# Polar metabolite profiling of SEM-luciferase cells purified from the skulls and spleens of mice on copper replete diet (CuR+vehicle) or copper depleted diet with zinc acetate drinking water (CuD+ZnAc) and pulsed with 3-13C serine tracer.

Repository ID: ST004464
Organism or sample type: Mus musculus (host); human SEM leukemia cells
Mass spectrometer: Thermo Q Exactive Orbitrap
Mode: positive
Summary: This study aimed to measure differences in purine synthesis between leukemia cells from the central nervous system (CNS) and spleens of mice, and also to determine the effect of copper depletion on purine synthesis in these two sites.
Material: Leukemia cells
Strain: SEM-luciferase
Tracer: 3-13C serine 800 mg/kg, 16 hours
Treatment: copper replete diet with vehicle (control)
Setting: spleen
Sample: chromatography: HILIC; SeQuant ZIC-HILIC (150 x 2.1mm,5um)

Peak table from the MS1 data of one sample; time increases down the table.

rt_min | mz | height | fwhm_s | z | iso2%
9.44 | 426.966 | 2.9e5 | 11 | - | -
9.44 | 292.093 | 2.3e5 | 9 | - | -
9.44 | 319.064 | 2.1e5 | 11 | - | -
9.44 | 123.044 | 2.1e5 | 8 | - | -
9.44 | 115.050 | 1.8e5 | 10 | - | -
9.44 | 204.080 | 1.6e5 | 6 | - | -
9.44 | 752.484 | 1.4e5 | 10 | - | -
9.46 | 192.049 | 1.4e6 | 18 | - | -
9.46 | 360.097 | 1.4e6 | 17 | - | -
9.46 | 324.045 | 1.3e6 | 14 | - | -
9.46 | 239.027 | 9.8e5 | 11 | - | -
9.46 | 112.039 | 8.6e5 | 45 | - | -
9.46 | 131.033 | 5.5e5 | 26 | - | -
9.46 | 126.054 | 4.7e5 | 18 | - | -
9.46 | 289.046 | 2.7e5 | 40 | - | -
9.46 | 405.991 | 2.5e5 | 14 | - | -
9.46 | 129.018 | 2.3e5 | 15 | - | -
9.46 | 759.541 | 2.2e5 | 11 | - | -
9.46 | 274.084 | 1.9e5 | 14 | - | -
9.46 | 396.177 | 1.9e5 | 95 | - | -
9.46 | 140.070 | 1.9e5 | 13 | - | -
9.46 | 237.192 | 1.8e5 | 8 | - | -
9.46 | 423.070 | 1.7e5 | 8 | - | -
9.46 | 156.028 | 1.6e5 | 11 | - | -
9.48 | 114.091 | 1.3e6 | 62 | - | -
9.48 | 365.050 | 7.2e5 | 14 | - | -
9.48 | 141.018 | 3.8e5 | 17 | - | -
9.48 | 247.087 | 3.6e5 | 22 | - | -
9.48 | 325.062 | 3.5e5 | 15 | - | -
9.48 | 353.045 | 3.1e5 | 7 | - | -
9.48 | 106.086 | 2.2e5 | 22 | - | -
9.48 | 116.143 | 2.0e5 | 13 | - | -
9.48 | 297.123 | 1.9e5 | 110 | - | -
9.48 | 277.093 | 1.8e5 | 6 | - | -
9.48 | 129.065 | 1.8e5 | 14 | - | -
9.48 | 175.147 | 1.5e5 | 9 | - | -
9.50 | 245.036 | 1.1e6 | 14 | - | -
9.50 | 466.033 | 8.4e5 | 9 | - | -
9.50 | 771.058 | 7.0e5 | 9 | - | -
9.50 | 965.077 | 5.5e5 | 16 | - | -
9.50 | 956.111 | 5.2e5 | 8 | - | -
9.50 | 776.051 | 5.1e5 | 11 | 1 | -
9.50 | 810.569 | 4.6e5 | 52 | - | -
9.50 | 276.110 | 4.2e5 | 14 | - | -
9.50 | 302.232 | 3.3e5 | 33 | - | -
9.50 | 83.233 | 2.1e5 | 9 | - | -
9.50 | 83.232 | 1.8e5 | 7 | - | -
9.52 | 545.994 | 8.1e5 | 10 | - | -
9.52 | 484.077 | 4.8e5 | 18 | - | -
9.52 | 142.019 | 4.7e5 | 5 | - | -
9.52 | 396.373 | 2.9e5 | 15 | - | -
9.52 | 416.049 | 2.3e5 | 9 | - | -
9.52 | 209.152 | 1.6e5 | 217 | - | -
9.53 | 386.042 | 4.7e5 | 13 | - | -
9.53 | 756.141 | 4.6e5 | 9 | - | -
9.53 | 356.006 | 2.5e5 | 13 | - | -
9.53 | 260.069 | 2.1e5 | 15 | - | -
9.55 | 590.990 | 6.1e5 | 10 | - | -
9.55 | 732.011 | 3.4e5 | 10 | - | -
9.55 | 917.075 | 3.0e5 | 13 | - | -
9.55 | 607.047 | 2.6e5 | 9 | - | -
9.55 | 489.060 | 2.0e5 | 6 | - | -
9.57 | 851.064 | 5.8e5 | 9 | - | -
9.57 | 342.996 | 5.3e5 | 20 | - | -
9.57 | 372.020 | 4.8e5 | 17 | - | -
9.57 | 357.106 | 4.2e5 | 38 | - | -
9.57 | 138.042 | 4.1e5 | 14 | - | -
9.57 | 347.151 | 3.8e5 | 10 | - | -
9.57 | 898.080 | 2.8e5 | 10 | - | -
9.57 | 400.284 | 2.8e5 | 44 | - | -
9.57 | 425.157 | 2.4e5 | 14 | - | -
9.57 | 187.071 | 2.4e5 | 16 | - | -
9.57 | 497.012 | 2.3e5 | 7 | - | -
9.57 | 354.971 | 1.8e5 | 7 | - | -
9.57 | 699.073 | 1.6e5 | 10 | - | -
9.59 | 400.126 | 1.1e6 | 15 | 1 | -
9.59 | 270.140 | 5.6e5 | 21 | - | -
9.59 | 838.091 | 5.4e5 | 13 | 1 | -
9.59 | 326.995 | 4.6e5 | 31 | - | -
9.59 | 493.052 | 4.0e5 | 13 | - | -
9.59 | 513.026 | 3.5e5 | 13 | - | -
9.59 | 353.098 | 2.9e5 | 15 | - | -
9.59 | 646.054 | 2.8e5 | 18 | - | -
9.59 | 110.071 | 2.4e5 | 14 | - | -
9.59 | 157.080 | 2.4e5 | 9 | - | -
9.59 | 184.141 | 2.4e5 | 23 | - | -
9.59 | 979.116 | 2.2e5 | 11 | - | -
9.59 | 527.047 | 2.1e5 | 10 | - | -
9.59 | 119.035 | 1.9e5 | 8 | - | -
9.61 | 142.020 | 1.1e6 | 7 | - | -
9.61 | 653.041 | 9.1e5 | 14 | 1 | -
9.61 | 283.019 | 7.2e5 | 15 | - | -
9.61 | 283.023 | 5.1e5 | 14 | - | -
9.61 | 407.085 | 4.4e5 | 14 | - | -
9.61 | 104.135 | 3.8e5 | 7 | - | -
9.61 | 518.223 | 2.6e5 | 134 | - | -
9.61 | 157.169 | 2.5e5 | 74 | - | -
9.61 | 917.604 | 2.4e5 | 8 | - | -
9.61 | 950.609 | 2.3e5 | 10 | - | -
9.61 | 137.041 | 2.0e5 | 13 | - | -
9.63 | 847.092 | 1.3e6 | 10 | 1 | -
9.63 | 913.103 | 1.3e6 | 9 | 1 | -
9.63 | 587.033 | 8.4e5 | 13 | - | -
9.63 | 532.086 | 7.9e5 | 15 | 1 | -
9.63 | 757.057 | 6.8e5 | 16 | 1 | -
9.63 | 220.000 | 5.3e5 | 18 | - | -
9.63 | 739.074 | 5.1e5 | 8 | 2 | -
9.63 | 880.097 | 4.9e5 | 7 | - | -
9.63 | 465.992 | 4.4e5 | 16 | - | -
9.63 | 794.062 | 3.8e5 | 9 | - | -
9.63 | 70.120 | 3.8e5 | 13 | - | -
9.63 | 776.581 | 3.6e5 | 8 | 2 | -
9.63 | 717.060 | 3.1e5 | 8 | - | -
9.63 | 988.117 | 3.1e5 | 7 | - | -
9.63 | 161.992 | 2.9e5 | 26 | - | -
9.63 | 352.047 | 2.5e5 | 17 | - | -
9.63 | 320.988 | 2.3e5 | 20 | - | -
9.63 | 820.576 | 2.3e5 | 8 | - | -
9.63 | 80.973 | 1.9e5 | 13 | - | -
9.63 | 272.045 | 1.7e5 | 8 | - | -
9.63 | 501.039 | 1.5e5 | 7 | - | -
9.63 | 614.450 | 1.4e5 | 6 | - | -
9.65 | 179.981 | 6.6e5 | 21 | - | -
9.65 | 809.585 | 5.6e5 | 9 | 2 | -
9.65 | 646.550 | 4.9e5 | 9 | - | -
9.65 | 284.033 | 4.9e5 | 15 | - | -
9.65 | 146.164 | 4.7e5 | 13 | - | -
9.65 | 635.559 | 3.9e5 | 7 | - | -
9.65 | 576.040 | 3.5e5 | 10 | - | -
9.65 | 205.020 | 3.2e5 | 13 | - | -
9.65 | 70.119 | 3.1e5 | 13 | - | -
9.65 | 386.991 | 2.9e5 | 13 | - | -
9.65 | 194.084 | 1.9e5 | 8 | - | -
9.65 | 78.454 | 1.5e5 | 5 | - | -
9.65 | 166.012 | 1.4e5 | 16 | - | -
9.67 | 143.023 | 7.7e5 | 15 | - | -
9.67 | 728.051 | 5.2e5 | 9 | - | -
9.67 | 439.144 | 2.6e5 | 8 | - | -
9.67 | 343.279 | 1.9e5 | 9 | - | -
9.67 | 665.431 | 1.9e5 | 11 | - | -
9.67 | 357.065 | 1.7e5 | 15 | - | -
9.67 | 328.096 | 1.6e5 | 28 | - | -
9.69 | 120.966 | 1.2e6 | 29 | - | -
9.69 | 97.028 | 4.5e5 | 17 | - | -
9.69 | 233.062 | 4.2e5 | 18 | - | -
9.69 | 401.039 | 3.2e5 | 10 | - | -
9.69 | 542.046 | 2.0e5 | 6 | - | -
9.69 | 388.235 | 1.8e5 | 16 | - | -
9.69 | 148.113 | 1.6e5 | 32 | - | -
9.69 | 140.070 | 1.5e5 | 60 | - | -
9.71 | 188.175 | 1.3e6 | 20 | - | -
9.71 | 246.043 | 3.6e5 | 13 | - | -
9.71 | 98.984 | 3.3e5 | 21 | - | -
9.71 | 133.079 | 1.8e5 | 32 | - | -
9.71 | 156.138 | 1.7e5 | 23 | - | -
9.71 | 621.406 | 1.6e5 | 55 | - | -
9.71 | 200.127 | 1.3e5 | 10 | - | -
9.73 | 104.110 | 1.2e6 | 20 | - | -
9.73 | 232.136 | 5.0e5 | 8 | - | -
9.73 | 104.135 | 4.5e5 | 16 | - | -
9.73 | 204.132 | 2.9e5 | 17 | - | -
9.73 | 142.072 | 2.6e5 | 9 | - | -
9.73 | 134.117 | 2.2e5 | 38 | - | -
9.73 | 104.099 | 2.1e5 | 16 | - | -
9.73 | 533.354 | 1.9e5 | 61 | - | -
9.73 | 156.149 | 1.7e5 | 199 | - | -
9.73 | 296.086 | 1.5e5 | 33 | - | -
9.73 | 129.065 | 1.5e5 | 37 | - | -
9.75 | 804.048 | 5.0e5 | 8 | - | -
9.75 | 260.107 | 1.5e5 | 7 | - | -
9.76 | 597.966 | 1.6e5 | 24 | - | -
9.76 | 156.080 | 1.5e5 | 16 | - | -
9.76 | 297.073 | 1.4e5 | 10 | - | -
9.78 | 185.989 | 5.0e5 | 46 | - | -
9.78 | 663.026 | 3.7e5 | 9 | - | -
9.78 | 262.096 | 3.0e5 | 32 | - | -
9.78 | 174.075 | 1.9e5 | 52 | - | -
9.78 | 86.060 | 1.5e5 | 53 | - | -
9.78 | 761.005 | 1.5e5 | 6 | - | -
9.78 | 142.122 | 1.3e5 | 15 | - | -
9.80 | 221.074 | 6.1e5 | 15 | - | -
9.80 | 103.131 | 4.9e5 | 142 | - | -
9.80 | 302.987 | 2.4e5 | 7 | - | -
9.80 | 116.143 | 1.8e5 | 61 | - | -
9.80 | 708.480 | 1.7e5 | 9 | - | -
9.82 | 409.089 | 3.2e5 | 18 | - | -
9.82 | 543.991 | 2.5e5 | 8 | - | -
9.82 | 403.096 | 2.2e5 | 17 | - | -
9.82 | 500.939 | 1.9e5 | 7 | - | -
9.82 | 190.107 | 1.9e5 | 154 | - | -
9.82 | 372.027 | 1.8e5 | 10 | - | -
9.82 | 242.061 | 1.6e5 | 59 | - | -
9.82 | 236.091 | 1.4e5 | 23 | - | -
9.82 | 230.038 | 1.3e5 | 18 | - | -
9.84 | 146.081 | 4.0e5 | 36 | - | -
9.84 | 104.114 | 2.9e5 | 11 | - | -
9.84 | 607.067 | 1.6e5 | 14 | - | -
9.84 | 208.168 | 1.4e5 | 7 | - | -
9.84 | 131.085 | 1.3e5 | 33 | - | -
9.84 | 115.050 | 1.3e5 | 84 | - | -
